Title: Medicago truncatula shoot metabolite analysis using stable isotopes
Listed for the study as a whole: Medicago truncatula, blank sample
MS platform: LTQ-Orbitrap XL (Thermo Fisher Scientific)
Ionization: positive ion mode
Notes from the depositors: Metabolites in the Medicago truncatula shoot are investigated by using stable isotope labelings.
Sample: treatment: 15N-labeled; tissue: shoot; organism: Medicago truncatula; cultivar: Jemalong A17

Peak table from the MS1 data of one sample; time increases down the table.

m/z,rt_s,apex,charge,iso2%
310.186,823,5.6e5,1,-
173.563,823,1.7e5,-,-
284.171,825,7.1e5,1,-
312.202,825,7.0e5,1,-
163.060,825,5.6e5,1,-
375.160,825,4.3e5,2,-
282.155,825,4.2e5,1,-
105.091,825,3.3e5,-,-
264.105,825,2.8e5,2,-
533.281,825,1.5e5,-,-
265.129,825,1.4e5,-,-
249.134,825,1.3e5,-,-
555.263,825,1.2e5,-,-
151.549,827,6.8e5,2,-
160.555,827,6.6e5,2,-
145.050,827,5.5e5,1,-
486.215,827,3.4e5,2,-
322.035,827,1.4e5,-,-
250.078,827,1.3e5,2,-
267.082,827,1.3e5,-,-
529.181,828,5.1e5,1,-
498.140,828,4.0e5,1,-
289.072,828,3.8e5,1,-
469.187,828,3.3e5,1,-
288.075,828,2.6e5,-,-
546.172,828,2.5e5,1,-
489.193,828,2.4e5,1,-
472.189,828,2.4e5,2,-
268.176,828,2.0e5,1,-
361.133,828,1.8e5,2,-
345.158,828,1.5e5,2,-
456.214,828,1.5e5,-,-
445.229,828,1.5e5,-,-
385.171,828,1.5e5,-,-
325.114,828,1.3e5,-,-
127.039,828,1.2e5,-,-
172.063,830,4.2e5,2,-
237.087,830,2.9e5,1,33
346.130,832,8.1e5,1,25
160.555,832,6.9e5,-,-
307.070,832,4.1e5,-,-
345.132,832,4.0e5,1,27
369.109,832,1.2e5,-,-
343.138,834,2.7e5,1,-
459.157,836,3.4e5,-,-
458.160,836,2.5e5,-,-
460.154,836,1.5e5,-,-
461.151,836,1.3e5,-,-
300.166,840,7.5e5,1,-
438.144,840,6.7e5,1,-
301.105,840,4.1e5,1,7
373.126,840,2.4e5,1,-
121.086,840,1.9e5,-,-
283.139,840,1.3e5,-,-
157.029,842,4.5e5,-,-
273.077,842,3.9e5,1,-
158.081,842,2.6e5,-,-
156.032,842,2.3e5,-,-
272.079,842,2.0e5,-,-
320.134,842,1.8e5,-,-
342.116,842,1.4e5,-,-
139.052,842,1.3e5,-,-
102.034,844,2.8e5,-,-
253.128,846,8.2e5,1,-
267.144,848,1.9e5,-,-
289.131,848,1.5e5,1,-
325.113,848,1.5e5,-,-
347.095,848,1.3e5,-,-
289.126,848,1.3e5,-,-
263.085,850,1.9e5,-,-
262.088,853,2.5e5,-,-
459.157,853,1.8e5,-,-
354.176,853,1.7e5,-,-
328.161,853,1.6e5,1,-
458.160,853,1.4e5,-,-
308.134,855,2.0e5,-,-
202.987,857,1.4e5,-,-
369.140,859,3.9e5,1,14
386.166,859,3.3e5,1,-
391.122,859,2.4e5,1,-
120.021,859,1.3e5,-,-
297.155,862,6.8e5,1,-
342.213,862,4.4e5,1,-
135.102,862,2.6e5,-,-
144.048,864,4.2e5,-,-
312.129,864,3.3e5,1,-
317.085,864,1.2e5,-,-
151.549,864,1.2e5,-,-
275.110,866,7.0e5,1,-
270.155,866,4.5e5,1,-
166.086,866,2.8e5,-,-
342.140,866,2.2e5,1,-
166.555,866,1.4e5,-,-
160.555,866,1.3e5,-,-
320.109,868,2.9e5,1,-
322.114,870,7.4e5,1,-
402.234,870,2.6e5,1,-
327.069,870,2.5e5,1,-
247.090,870,1.8e5,-,-
305.087,870,1.4e5,1,-
246.093,870,1.3e5,-,-
392.288,870,1.2e5,-,-
379.158,870,1.2e5,-,-
372.187,872,1.8e5,-,-
386.166,874,2.2e5,1,-
696.199,874,1.2e5,1,-
313.090,877,7.8e5,1,-
336.166,877,2.3e5,1,-
185.544,877,2.1e5,2,-
273.097,877,1.8e5,1,-
111.044,877,1.7e5,-,-
255.087,877,1.5e5,1,-
452.177,879,4.8e5,1,-
457.132,879,1.5e5,1,-
102.034,883,3.1e5,-,-
195.088,885,4.8e5,-,-
135.055,885,4.0e5,-,-
125.986,885,3.1e5,-,-
186.956,885,2.2e5,-,-
232.980,885,1.5e5,-,-
237.087,890,4.2e5,1,36
348.148,890,1.6e5,-,-
121.078,891,5.4e5,-,-
120.081,891,2.8e5,-,-
342.213,893,2.3e5,-,-
314.181,893,1.5e5,-,-
149.060,895,2.9e5,1,-
313.090,895,1.9e5,-,-
463.231,896,4.4e5,1,-
289.092,896,3.4e5,1,-
457.184,896,2.8e5,-,-
456.187,896,1.7e5,-,-
149.060,898,7.8e5,1,-
332.163,898,6.6e5,1,16
251.036,898,2.6e5,-,-
536.186,898,2.4e5,-,-
493.188,898,2.1e5,1,-
349.093,898,1.5e5,-,-
557.361,898,1.5e5,1,-
537.183,898,1.5e5,1,-
107.049,898,1.2e5,-,-
492.190,898,1.2e5,-,-
370.110,898,1.2e5,-,-
517.212,898,1.2e5,-,-
564.266,899,7.0e5,-,-
489.164,899,6.7e5,1,11
333.160,899,6.4e5,1,-
421.169,899,5.1e5,1,-
103.054,899,4.6e5,-,-
488.167,899,3.2e5,-,-
131.049,899,3.2e5,-,-
462.234,899,2.1e5,-,-
413.184,899,1.8e5,1,-
331.166,899,1.6e5,-,-
535.189,899,1.2e5,-,-
416.213,901,3.0e5,1,-
167.070,901,1.9e5,-,-
167.100,901,1.9e5,-,-
167.072,901,1.8e5,-,-
149.073,901,1.3e5,-,-
455.169,902,2.4e5,1,-
345.070,902,1.9e5,1,-
548.248,902,1.9e5,1,-
454.172,902,1.2e5,-,-
311.074,904,2.8e5,1,-
521.227,904,2.1e5,-,-
404.153,904,1.6e5,-,-
382.171,905,3.9e5,1,-
187.542,905,3.3e5,2,-
231.050,905,2.5e5,-,-
277.092,905,2.5e5,-,-
127.039,905,2.1e5,-,-
334.150,905,1.7e5,-,-
340.161,905,1.5e5,-,-
356.148,907,4.9e5,1,14
342.213,907,2.5e5,-,-
377.133,907,1.6e5,-,-
476.235,909,2.2e5,1,-
481.190,909,2.2e5,1,-
314.181,909,1.8e5,-,-
467.188,909,1.6e5,1,-
297.155,909,1.2e5,1,-
230.139,911,1.8e5,-,-
235.144,913,1.9e5,-,-
240.181,914,3.1e5,1,-
195.123,914,2.2e5,1,-
222.074,914,1.9e5,-,-
398.203,914,1.7e5,1,-
221.128,914,1.5e5,-,-
223.071,914,1.4e5,-,-
513.166,916,3.1e5,1,-
512.169,916,1.9e5,-,-
392.102,916,1.2e5,-,-
237.087,918,2.6e5,1,37
344.138,920,3.8e5,1,-
349.093,920,3.1e5,1,-
389.101,920,1.8e5,-,-
127.052,920,1.7e5,-,-
388.104,920,1.3e5,-,-
317.082,920,1.2e5,-,-
